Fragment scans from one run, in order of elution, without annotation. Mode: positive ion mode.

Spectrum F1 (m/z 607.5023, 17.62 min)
[184.030,23], [296.167,16], [339.150,13], [551.334,15], [564.116,19], [571.703,12], [589.428,98], [590.436,30], [596.210,17], [607.505,100]

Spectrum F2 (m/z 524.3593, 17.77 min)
[104.107,4], [105.110,1], [125.000,2], [184.073,100], [185.077,35], [186.077,26], [506.350,3], [524.362,2]

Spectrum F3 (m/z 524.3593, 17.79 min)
[184.003,67], [184.958,29], [185.949,19], [496.313,2], [504.330,4], [506.308,100], [507.009,3]

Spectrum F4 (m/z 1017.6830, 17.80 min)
[104.107,18], [125.000,2], [184.073,100], [258.110,1], [478.329,5], [496.339,23], [504.345,1], [522.355,5]

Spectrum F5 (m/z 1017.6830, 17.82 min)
[478.322,17], [496.292,96], [497.286,2], [504.353,11], [510.335,9], [522.341,100], [523.352,2], [536.323,6], [625.452,41], [679.406,6]

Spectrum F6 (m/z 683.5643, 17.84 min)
[198.039,59], [230.064,30], [256.093,46], [280.229,100], [294.186,98], [296.182,33], [354.255,70], [386.317,41], [607.524,63], [625.477,100]

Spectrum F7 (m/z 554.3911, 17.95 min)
[413.294,100], [495.252,3], [496.402,59], [498.149,1], [509.404,3], [536.389,12], [537.364,7]

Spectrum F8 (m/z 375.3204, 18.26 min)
[135.045,10], [142.158,12], [155.081,14], [171.099,8], [172.073,27], [188.066,41], [216.079,19], [217.227,23], [319.101,100], [357.229,16]

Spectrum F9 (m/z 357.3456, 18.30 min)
[197.125,9], [199.142,15], [205.957,23], [216.178,18], [231.178,45], [274.089,59], [275.255,17], [285.207,24], [339.243,49], [340.218,100]

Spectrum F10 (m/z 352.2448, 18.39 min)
[165.173,30], [180.039,9], [194.102,52], [210.061,30], [254.175,9], [280.281,21], [292.242,18], [306.161,45], [334.352,69], [335.373,100]

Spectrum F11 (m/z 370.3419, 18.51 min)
[106.086,5], [116.968,52], [118.983,2], [184.854,3], [192.898,3], [195.036,100], [268.949,4], [285.008,3], [310.996,3], [328.081,14]

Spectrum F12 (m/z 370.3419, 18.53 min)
[154.133,8], [227.212,13], [234.267,8], [277.985,14], [282.097,23], [314.128,8], [325.274,49], [328.130,33], [352.342,100], [353.217,61]

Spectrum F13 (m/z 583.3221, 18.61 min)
[155.010,31], [167.979,15], [184.073,4], [283.263,4], [323.015,4], [341.305,19], [437.203,54], [498.256,100], [523.118,5], [525.274,8]

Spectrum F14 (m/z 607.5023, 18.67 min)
[115.076,5], [117.091,5], [123.117,3], [170.117,3], [184.073,100], [185.077,20], [234.153,3], [538.152,3], [589.492,5], [607.501,15]

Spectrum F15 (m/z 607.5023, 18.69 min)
[184.017,37], [185.045,11], [187.037,8], [277.216,8], [405.151,8], [533.400,15], [547.322,7], [561.533,7], [589.455,54], [607.500,100]

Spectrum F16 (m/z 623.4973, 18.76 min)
[184.073,70], [185.077,12], [203.052,14], [265.008,37], [283.019,87], [341.304,52], [443.253,100], [461.263,22], [605.306,16], [623.499,15]

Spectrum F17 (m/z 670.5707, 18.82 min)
[282.187,25], [441.352,22], [498.319,85], [565.436,19], [607.933,28], [609.103,32], [614.311,35], [625.562,44], [626.529,24], [652.464,100]

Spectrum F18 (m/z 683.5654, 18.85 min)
[172.100,28], [198.112,43], [210.107,29], [228.109,25], [256.156,28], [280.235,63], [294.206,100], [354.316,42], [607.505,45], [625.541,97]

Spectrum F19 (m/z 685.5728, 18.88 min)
[280.238,20], [281.153,31], [294.172,44], [295.222,39], [296.232,33], [355.355,23], [429.075,24], [430.141,26], [609.510,49], [627.520,100]

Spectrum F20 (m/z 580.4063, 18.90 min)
[183.969,100], [241.872,10], [340.040,13], [439.205,56], [498.284,9], [522.457,22], [524.256,11], [534.907,9], [537.341,32], [562.366,43]

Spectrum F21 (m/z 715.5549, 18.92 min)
[433.215,18], [449.199,19], [560.351,12], [617.507,20], [656.596,26], [657.504,100], [671.340,16], [672.497,13], [697.532,59], [698.209,29]

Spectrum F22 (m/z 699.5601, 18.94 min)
[358.108,7], [401.272,7], [459.381,7], [601.481,8], [616.478,11], [623.283,55], [629.327,7], [643.414,10], [681.333,30], [699.563,100]

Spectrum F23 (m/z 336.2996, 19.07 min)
[139.162,5], [168.178,10], [210.145,4], [212.219,5], [247.150,5], [253.080,8], [294.365,5], [301.271,17], [318.195,9], [319.214,100]

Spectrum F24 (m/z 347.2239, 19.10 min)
[142.167,1], [144.168,3], [170.093,13], [204.128,2], [205.967,25], [208.254,2], [264.070,40], [264.865,1], [291.156,1], [330.156,100]

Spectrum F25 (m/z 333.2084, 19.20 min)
[151.085,15], [179.133,18], [206.221,17], [220.986,16], [250.172,36], [263.100,14], [292.161,17], [304.373,16], [315.322,11], [316.202,100]

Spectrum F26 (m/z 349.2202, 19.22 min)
[144.090,3], [169.997,12], [206.010,5], [206.998,4], [208.008,32], [264.088,3], [265.177,7], [266.102,42], [331.169,17], [332.144,100]

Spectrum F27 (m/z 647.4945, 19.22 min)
[184.073,40], [194.115,15], [206.115,83], [220.130,45], [250.141,100], [280.151,94], [318.240,24], [320.256,22], [350.230,30], [647.496,67]

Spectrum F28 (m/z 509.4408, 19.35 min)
[230.168,20], [321.319,5], [411.185,7], [421.319,25], [422.284,100], [433.392,5], [453.181,16], [477.306,7], [491.362,44], [492.317,8]

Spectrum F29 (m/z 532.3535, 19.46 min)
[221.214,1], [389.198,1], [391.398,10], [431.188,29], [458.354,2], [473.298,57], [486.436,3], [487.286,100], [514.371,19], [515.327,3]

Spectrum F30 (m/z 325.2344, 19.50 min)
[123.062,27], [191.228,27], [211.116,16], [253.315,31], [267.179,38], [289.263,34], [293.088,19], [297.266,46], [307.283,100], [308.228,56]

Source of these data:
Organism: Mus musculus
MS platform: LTQ Orbitrap Velos
Sample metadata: extract: MPLEx chloroform/methanol, lipid phase; strain: C57BL/6J; method: LC-MS/MS lipidomics, positive mode, C18 150 mm; material: brain cortex; treatment: mock (PBS); time: 4 days
Title: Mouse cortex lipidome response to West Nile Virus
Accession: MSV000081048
